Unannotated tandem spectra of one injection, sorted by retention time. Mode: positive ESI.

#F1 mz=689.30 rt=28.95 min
>33%: 670.5261; 671.4980
8-33%: 333.0688; 437.3905; 486.2503; 498.2102; 509.3395; 510.1390; 517.9608; 523.5068; 547.1827; 561.0336; 561.5708; 562.4000; 571.1406; 591.0762; 613.2385; 630.5444; 643.1807; 645.2073; 646.6071; 672.3256

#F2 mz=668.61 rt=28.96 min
>33%: 650.1823; 651.3561
8-33%: 280.2901; 286.8903; 331.3404; 346.0688; 348.1276; 403.1709; 467.0483; 481.3600; 488.4148; 540.1441; 541.2887; 607.3578; 609.1873; 623.5059; 625.3823; 626.3309; 627.5896; 632.0516; 636.4252; 650.7014

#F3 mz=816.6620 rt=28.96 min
>33%: 454.4216; 688.5027; 758.4917; 769.9598; 798.3736
8-33%: 325.9943; 354.1205; 360.3191; 367.4473; 381.3968; 435.1492; 461.2837; 472.2633; 595.1278; 644.3390; 689.2558; 691.3588; 730.6559; 747.1172; 756.1517; 774.3955; 780.3727

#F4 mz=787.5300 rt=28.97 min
>33%: 664.2632; 751.3571; 769.5999
8-33%: 436.1612; 472.0833; 485.3693; 509.2810; 513.2169; 514.9860; 533.3422; 632.9628; 643.2625; 650.2333; 659.5617; 661.1756; 663.2767; 711.1075; 718.9301; 727.5043; 741.2003; 743.3909; 768.9249

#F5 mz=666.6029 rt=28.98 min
>33%: 544.4295; 546.4918; 610.2179; 648.4265; 649.3945
8-33%: 331.0408; 337.0932; 384.0262; 463.1671; 473.5282; 507.1469; 539.1239; 545.2985; 547.3722; 560.1640; 582.4513; 608.3107; 609.5109; 620.3301; 622.0051; 623.4155; 630.1193

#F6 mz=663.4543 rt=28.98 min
>33%: 543.3904; 551.1832; 607.2239
8-33%: 544.4056
<8%: 495.2237; 551.6883; 559.4558; 583.3973; 607.7741; 619.5269; 645.3264

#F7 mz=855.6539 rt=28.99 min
>33%: 287.1195; 428.7664; 453.3108; 525.3198; 583.4958; 650.2231; 718.5215; 726.9967; 727.5344; 809.4144; 811.3812; 817.4147
8-33%: 284.1822; 441.3096; 595.7939; 637.1375; 643.4024; 655.4664; 681.2571; 719.2223; 786.9407; 819.4037

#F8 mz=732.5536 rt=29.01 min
>33%: 714.4313; 732.5517
8-33%: 353.3928; 386.2599; 482.0550; 496.1414; 510.0959; 582.6497; 647.4905; 672.3410
<8%: 280.1524; 299.3093; 341.2284; 342.1012; 387.2538; 459.8921; 484.2594; 534.6718; 551.4205; 572.6393; 648.3954; 688.2658

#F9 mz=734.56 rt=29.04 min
>33%: 716.0211
8-33%: 386.6613; 412.2114; 419.3975; 421.0440; 441.0546; 448.1704; 458.0016; 466.0770; 470.1973; 491.1944; 543.9898; 561.2759; 570.5937; 588.2493; 666.2143; 670.1159; 688.1253; 690.5304; 691.4566; 716.8021; 718.2444

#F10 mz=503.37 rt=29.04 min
>33%: 459.2209; 485.0753; 486.2270; 487.1845
8-33%: 193.0786; 342.9291; 372.1361; 388.2885; 389.2505; 399.3390; 427.2103; 433.4306; 433.9951; 435.1371; 443.2793; 445.1050; 457.2801; 460.3384; 461.3364; 467.2316; 468.0936; 476.2244

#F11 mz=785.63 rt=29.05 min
>33%: 682.9599; 743.3030; 757.7283; 767.1992; 785.6216
8-33%: 329.0755; 421.2366; 428.4019; 430.9591; 462.2945; 482.3880; 489.3282; 571.4126; 623.0323; 628.7753; 635.1275; 655.4470; 701.4094; 703.2638; 727.7672; 743.8320; 749.3489

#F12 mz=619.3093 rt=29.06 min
>33%: 499.3682
8-33%: 500.3722; 539.4326
<8%: 515.2062; 601.1491

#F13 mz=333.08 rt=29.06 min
>33%: 314.2854; 315.1583
8-33%: 259.2060; 271.1247; 273.0791; 274.0560; 286.9937; 288.2134; 289.0956; 290.1477; 291.1724; 304.2521; 305.1922; 306.0653; 316.1335
<8%: 234.2305; 245.1088; 261.2347; 272.2361; 296.3121; 297.1886; 302.0900

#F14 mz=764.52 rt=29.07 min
>33%: 374.6582; 723.5723; 746.3165
8-33%: 361.9857; 386.2350; 400.1513; 401.4232; 412.4213; 429.4217; 512.6681; 550.0302; 611.3034; 638.3008; 640.3904; 666.6002; 675.3878; 703.5045; 706.6275; 720.9866; 727.9595; 732.8813; 747.2637

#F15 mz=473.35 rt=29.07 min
>33%: 413.2502; 431.2261; 455.3502
8-33%: 371.1955; 405.1171; 427.0606; 428.1418; 428.9810; 430.2596; 437.2467; 445.2619; 454.2969; 456.2043
<8%: 305.0296; 327.0184; 385.1881; 401.2121; 412.7190; 414.1149; 429.4882; 442.3871; 446.2208

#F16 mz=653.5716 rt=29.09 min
>33%: 383.3931; 593.5082; 607.2658; 609.3207; 635.3475
8-33%: 219.1582; 297.0789; 333.2480; 341.2800; 367.2079; 369.0736; 401.1139; 430.1124; 451.0739; 517.0348; 525.3009; 559.9778; 571.1617; 585.4265; 595.2191; 617.4565; 636.0576

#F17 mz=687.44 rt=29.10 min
>33%: 619.1940; 643.4401; 651.4253; 668.2574; 669.2635
8-33%: 313.1201; 324.8686; 417.0815; 525.2797; 527.1371; 541.0841; 547.4550; 551.3260; 552.8553; 559.4708; 562.3555; 571.5137; 590.3553; 613.2132; 629.3997; 631.1729; 641.3594

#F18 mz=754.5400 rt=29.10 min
>33%: 695.5265
8-33%: 571.2779; 694.9915
<8%: 228.0677; 327.8738; 439.1737; 453.1922; 459.9919; 549.4969; 571.7910; 637.2070; 708.0738; 710.1166; 726.2526; 736.1717

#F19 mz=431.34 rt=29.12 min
>33%: 413.2836
8-33%: 387.1666; 414.3453
<8%: 301.0105; 333.0164; 343.2418; 357.1828; 362.8868; 370.2448; 371.1227; 372.2645; 373.1532; 385.2458; 386.2628; 388.2619; 389.3460; 395.4027; 396.2239; 401.1319; 403.1454; 404.2516; 415.3438

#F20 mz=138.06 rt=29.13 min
>33%: 96.9207; 110.0902
8-33%: 94.9185; 96.0082; 121.0445
<8%: 56.0104; 68.9552; 69.9903; 120.0235; 123.0507; 124.0695

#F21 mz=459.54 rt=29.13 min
>33%: 441.2113; 442.1558
8-33%: 243.1617; 313.0524; 331.3149; 369.1928; 397.2695; 400.1180; 401.3007; 413.1132; 414.1758; 415.2037; 416.0816; 418.2564; 423.3228; 427.3596; 428.1523; 431.2452; 432.2915
<8%: 300.1748; 391.0162; 417.2525

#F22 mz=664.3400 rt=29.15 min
>33%: 543.4377; 544.4463
8-33%: 551.1979; 607.2373; 608.2881
<8%: 545.5041; 552.2589; 583.3980

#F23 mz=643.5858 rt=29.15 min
>33%: 575.1524; 599.1841; 625.4194; 626.3083
8-33%: 290.1875; 330.2773; 367.2193; 420.3314; 484.2405; 515.2418; 520.0137; 544.2065; 557.3177; 558.3540; 567.2711; 583.5262; 584.2310; 597.1452; 600.3659; 607.1202; 614.0337; 615.1348

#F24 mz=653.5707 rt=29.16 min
>33%: 383.2514; 526.2694; 611.3260; 636.4030; 637.3306
8-33%: 201.0697; 268.9654; 271.1837; 306.3259; 332.2558; 333.0458; 371.2434; 384.2729; 443.2583; 485.1917; 493.2043; 527.2390; 569.3579; 583.6935; 595.3654; 609.5738; 610.1613

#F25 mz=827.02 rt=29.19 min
>33%: 699.3126; 716.5162; 724.5127; 738.4066; 782.4764; 808.3164
8-33%: 318.3477; 339.2264; 390.4333; 397.2895; 419.0820; 497.3596; 499.2575; 570.4733; 666.6223; 668.3406; 673.4671; 766.2169; 783.4256; 809.1722; 809.6976; 818.1000

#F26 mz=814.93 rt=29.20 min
>33%: 814.9225
8-33%: 639.3415; 686.5231; 711.3638; 745.6213; 754.3900; 768.6642; 779.2974; 796.2332; 797.2904
<8%: 384.0792; 436.9303; 486.0351; 610.7092; 632.5814; 647.4462; 655.0394; 685.8464; 697.4995; 710.5043; 755.6475; 770.5407

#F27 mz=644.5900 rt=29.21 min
>33%: 517.2360; 626.1967; 627.2440
8-33%: 210.0798; 234.2137; 328.0706; 330.9607; 353.3096; 454.1760; 457.1569; 464.1367; 498.1427; 502.9021; 550.3273; 573.5478; 583.3157; 597.9720; 598.5363; 599.2168; 600.3210; 601.4131; 609.2509

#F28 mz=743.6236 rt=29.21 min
>33%: 387.4362; 424.2430; 588.9753; 645.4398; 673.2715; 684.4959; 714.4282; 723.8237; 726.4003; 727.5779
8-33%: 339.1100; 366.1875; 432.8366; 560.5608; 563.3370; 598.0605; 603.3329; 652.4799; 671.9697; 698.1033; 699.4123; 700.4464

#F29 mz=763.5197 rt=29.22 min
>33%: 339.9990; 352.9798; 357.2729; 405.0075; 431.1767; 497.1606; 509.2438; 560.4953; 615.5871; 617.1474; 636.1960; 662.6290; 681.3066; 703.7497; 717.0823; 720.7841; 745.4163; 746.1713
8-33%: 311.3131; 598.6776; 613.2151; 628.1763

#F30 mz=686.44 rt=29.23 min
>33%: 561.1650; 561.7281; 642.4716; 668.2006; 669.3187
8-33%: 336.1852; 340.3380; 383.1531; 388.2826; 410.0305; 467.6984; 486.2276; 525.1074; 551.3795; 558.5000; 559.5179; 597.4791; 618.4791; 626.5223; 639.4008; 644.3524; 667.2325

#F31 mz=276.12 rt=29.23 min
>33%: 258.0233
8-33%: 202.0582; 204.1442; 205.2156; 215.1034; 216.0477; 217.1342; 218.1346; 230.0761; 231.0985; 232.0051; 233.1031; 234.1159; 247.1191; 248.0752; 257.1970; 258.9560
<8%: 188.0417; 190.1020; 203.0766; 240.1474; 244.1399

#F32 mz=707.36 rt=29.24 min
>33%: 587.3554
<8%: 427.2834; 579.3442; 627.1132; 678.3795; 689.4684

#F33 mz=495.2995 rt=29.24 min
>33%: 451.2176; 477.2714
8-33%: 349.1930; 371.1040; 382.8647; 427.1826; 436.2693; 437.2310; 439.1182; 449.0116; 459.2739; 467.1813; 468.2068; 478.2679
<8%: 362.9977; 398.2114; 407.3584; 409.2412; 421.2495; 428.2596; 450.1224; 460.0701

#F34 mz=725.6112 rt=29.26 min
>33%: 431.1166
8-33%: 343.3741; 437.2988; 445.1562; 449.0047; 579.3973; 585.2906; 623.4025; 681.5095; 683.4316; 697.3450; 707.2872; 708.1295
<8%: 311.2788; 472.2278; 473.3765; 479.2725; 553.3713; 561.5615; 636.9702; 643.5332; 682.7923

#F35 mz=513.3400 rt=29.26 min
>33%: 469.2370; 495.1414; 496.2624
8-33%: 397.3285; 424.3693; 440.2079; 441.2644; 451.2300; 453.2320; 455.1513; 466.8712; 470.2871; 476.8563; 480.3761; 485.3998
<8%: 426.1868; 427.2957; 431.3039; 444.7432; 454.5110; 494.4671; 498.4181

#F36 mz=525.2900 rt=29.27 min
>33%: 481.2319; 507.2868; 508.2673
8-33%: 394.3151; 422.3652; 423.1839; 445.3602; 452.3445; 457.0616; 463.3903; 465.2374; 467.2874; 470.3539; 479.2076; 480.0731; 480.7214; 482.1987; 489.3611; 493.3364; 497.2523; 498.5852; 506.3921

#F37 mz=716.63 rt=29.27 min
>33%: 473.4938; 589.1879; 636.0026; 672.0280; 698.2802; 699.1667
8-33%: 286.1447; 287.2639; 350.9790; 399.2281; 439.2711; 485.2863; 562.6851; 580.3804; 590.8956; 596.2700; 643.3240; 666.2171; 669.3527; 671.3079; 680.6951; 681.4387

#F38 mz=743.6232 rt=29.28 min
>33%: 615.2258; 662.9818; 664.4935; 725.0363; 725.5414; 726.3094
8-33%: 400.4596; 417.1918; 455.0823; 457.1083; 483.4290; 485.2165; 489.2925; 538.3923; 596.2353; 681.4012; 683.3943; 697.2585; 701.4650; 707.1925; 715.2948; 727.6221

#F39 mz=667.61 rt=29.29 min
>33%: 539.1985; 623.1680; 649.2940; 650.4918; 667.6134
8-33%: 355.1172; 356.3989; 402.1405; 416.9858; 425.1249; 463.5320; 529.1120; 603.3934; 607.3556; 608.3978; 621.2559; 624.5286; 625.3894; 626.4722; 639.1675; 640.2574; 649.8423

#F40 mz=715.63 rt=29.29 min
>33%: 653.3817; 655.4122; 657.5468; 669.3727; 671.2721; 697.1760; 697.6799
8-33%: 358.8965; 360.2072; 361.1828; 402.1574; 473.0360; 530.2057; 569.4944; 587.0535; 595.3564; 646.7842; 658.4552; 679.3458; 680.2377; 687.4182; 698.2886

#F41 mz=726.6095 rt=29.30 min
>33%: 431.1693; 432.2581; 708.3417
8-33%: 216.7451; 318.2405; 379.3667; 445.3860; 450.2462; 473.3917; 514.9804; 566.4280; 575.9995; 599.3863; 642.2372; 659.1537; 663.3740; 683.3542; 690.4592
<8%: 470.4048; 480.4141; 588.5026; 598.3323

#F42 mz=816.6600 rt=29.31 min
>33%: 688.3239; 758.3005; 774.2404; 788.2419; 798.0548; 798.6890
8-33%: 281.1516; 421.3890; 472.1239; 486.5469; 504.2737; 539.9265; 558.2858; 585.4351; 639.2964; 670.3383; 736.3226; 754.3838; 756.3657; 774.8440; 780.2399; 785.2643

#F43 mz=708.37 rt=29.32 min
>33%: 587.3897; 588.4469; 663.3400
<8%: 408.4667; 506.0320; 580.4171; 607.2616; 628.5084; 651.0753; 662.8223; 664.1251; 689.3515; 690.8987

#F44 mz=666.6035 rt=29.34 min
>33%: 539.0829; 553.0955; 620.4519; 621.2025; 622.1629; 639.4340; 648.3302; 649.3529
8-33%: 349.2820; 367.0976; 462.4761; 507.4620; 512.4493; 523.2020; 538.2618; 544.5004; 594.3259; 598.0638; 602.4772; 623.4652; 625.7792; 657.8173

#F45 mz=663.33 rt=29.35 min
>33%: 543.3797; 551.2391; 607.2719
8-33%: 544.5690
<8%: 283.1138; 495.3321; 499.5266; 543.9921; 547.4139; 583.3423; 619.3848; 644.5914; 645.3610

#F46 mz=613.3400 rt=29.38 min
>33%: 569.1750; 595.4467
8-33%: 282.0065; 331.2500; 359.2886; 427.3546; 457.9886; 481.2330; 485.2046; 498.7275; 519.2989; 525.2653; 529.3612; 533.2627; 549.2542; 551.4257; 567.1324; 568.3807; 570.4139; 571.2576; 585.3776; 594.6588

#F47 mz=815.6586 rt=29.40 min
>33%: 471.1855; 539.1086; 557.2148; 625.4420; 711.2890; 757.3861; 773.2838
8-33%: 281.2252; 365.2502; 371.1022; 375.1094; 453.3516; 460.2316; 484.4309; 517.2892; 524.4708; 639.4346; 729.2100; 755.4395; 771.2650; 775.1210; 779.7040

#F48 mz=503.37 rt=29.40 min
>33%: 485.2297; 486.1428; 487.1228; 503.3677
8-33%: 193.0983; 207.0884; 343.1045; 357.4432; 375.2203; 402.1726; 403.3337; 417.2266; 443.1994; 444.3403; 445.2202; 457.3434; 458.1756; 459.4028; 460.2776; 467.3054; 475.3400; 487.8840

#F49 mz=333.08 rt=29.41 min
>33%: 289.1325; 305.1280; 314.2037; 315.0430
8-33%: 258.2534; 261.1600; 271.0774; 273.0215; 274.1766; 287.0624; 288.1108; 290.1547; 291.1147; 303.1612; 316.1052
<8%: 176.9486; 204.2473; 230.1774; 259.1776; 272.2614; 277.3262; 305.8730

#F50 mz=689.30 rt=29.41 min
>33%: 500.2251; 515.1406; 516.2003; 524.9178; 645.1766; 657.4402; 658.2398; 671.2043
8-33%: 358.1469; 381.3837; 441.4001; 489.5166; 510.3600; 517.5531; 521.2418; 537.3141; 556.4208; 561.4972; 631.6484; 652.8345; 670.5754; 680.6387

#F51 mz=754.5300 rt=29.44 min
>33%: 695.3322
8-33%: 571.4031
<8%: 285.2490; 362.1560; 369.4519; 454.4791; 460.0910; 591.6531; 627.3429; 648.3282; 736.3656

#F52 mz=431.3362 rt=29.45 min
>33%: 413.1627
8-33%: 372.1888; 386.3042; 387.2563; 414.3658
<8%: 225.1791; 250.1517; 313.0242; 333.0277; 359.1717; 362.6990; 368.1867; 369.0738; 371.1165; 373.3448; 385.0904; 388.1355; 390.2588; 396.3255; 403.0479; 404.1876; 413.7029

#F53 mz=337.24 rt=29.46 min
>33%: 319.0599; 320.1289
8-33%: 211.1447; 238.2130; 255.2679; 262.2049; 275.0403; 278.1271; 279.0751; 280.2083; 290.9975; 292.1537; 293.0371; 294.1504; 295.0723; 305.2428; 309.0720; 309.9521; 318.2938; 321.2194
<8%: 296.2259; 301.1002

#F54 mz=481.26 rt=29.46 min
>33%: 437.2513; 462.2290; 463.2500; 464.2923
8-33%: 280.0789; 350.1868; 392.3251; 408.3733; 413.1788; 418.1050; 419.0459; 420.1055; 421.1963; 422.3031; 423.3800; 424.0755; 435.2180; 436.3389; 438.1171; 453.2809; 454.3854; 471.8528

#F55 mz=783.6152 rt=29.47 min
>33%: 531.6154; 663.5366; 697.8447; 765.3498
8-33%: 310.3389; 362.2579; 380.0120; 427.0504; 433.3595; 443.4799; 463.2113; 491.0925; 495.2349; 596.8610; 611.4708; 637.0534; 653.4887; 655.7849; 703.2721; 710.2363; 725.0646; 764.7698

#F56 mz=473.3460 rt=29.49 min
>33%: 413.3102; 431.2070; 455.2565; 456.1798
8-33%: 299.2469; 371.0178; 405.0875; 412.2035; 427.0198; 428.2953; 429.2015; 430.0913; 436.4611; 441.1612; 454.3456
<8%: 305.1644; 347.1323; 374.3158; 414.2590; 415.2585; 417.1019; 445.2312

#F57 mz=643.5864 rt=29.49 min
>33%: 599.1303; 625.1684
8-33%: 331.3212; 386.1239; 429.4641; 502.0797; 555.4394; 561.1846; 563.2809; 571.0667; 575.3945; 581.4357; 597.1174; 598.0234; 599.6805; 601.3754; 607.7681; 612.4233; 616.3826; 625.8430; 626.5015; 635.0453

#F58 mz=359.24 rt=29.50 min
>33%: 341.2212; 342.1698
8-33%: 272.1570; 299.1296; 300.2698; 301.0682; 313.2446; 314.1896; 315.2579; 316.2203; 317.0155; 331.1386; 332.1549; 340.2921
<8%: 212.2355; 230.2272; 287.0733; 288.1076; 297.0361; 323.2119; 324.2638; 343.0783

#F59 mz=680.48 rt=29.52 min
>33%: 520.3589; 599.4185; 622.3362; 633.9209; 636.0659; 661.9072; 662.4274; 663.1770
8-33%: 356.1362; 441.0857; 466.7482; 515.2173; 537.7142; 596.1820; 597.1721; 602.1011; 613.0966; 616.2094; 619.3481; 644.4727; 651.2749; 663.7245

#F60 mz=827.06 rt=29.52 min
>33%: 297.0321; 341.2065; 451.0892; 552.6761; 669.5369; 698.5270; 699.1636; 759.0251; 765.5319; 766.7866; 767.5326; 783.7709; 808.3205
8-33%: 331.2537; 372.1554; 377.3288; 418.2553; 441.2301; 466.2322; 691.2207; 718.7040; 809.3604

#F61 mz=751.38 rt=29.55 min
>33%: 631.4235
<8%: 469.1934; 614.7888; 623.3458; 663.3926; 665.7008; 687.1363; 705.2845; 707.2736; 727.3343; 732.3929; 733.8944

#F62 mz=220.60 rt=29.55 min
>33%: 178.0944; 202.0883; 203.0646; 204.0748
8-33%: 135.8322; 149.9581; 159.9929; 160.9997; 162.0880; 163.0464; 164.0343; 165.1191; 174.1021; 175.1241; 176.0461; 177.1134; 179.0881; 180.0332; 191.1396; 192.0529; 193.1595; 205.2027

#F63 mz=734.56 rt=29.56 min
>33%: 716.2292
8-33%: 310.2362; 352.2524; 400.1660; 414.1701; 418.2486; 463.2386; 468.5063; 504.5350; 506.0641; 570.0901; 594.1507; 607.4739; 617.8965; 642.5472; 648.4908; 654.3271; 698.0771; 699.1498; 704.3640; 707.2742; 725.3441

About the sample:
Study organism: Coral reef sea water
Acquired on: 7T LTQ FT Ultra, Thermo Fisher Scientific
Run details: treatment: off reef seawater; setting: near-shore hard bottom reef; material: seawater dissolved organic matter extract; method: reverse phase LC, positive ESI, FT-ICR
Dataset: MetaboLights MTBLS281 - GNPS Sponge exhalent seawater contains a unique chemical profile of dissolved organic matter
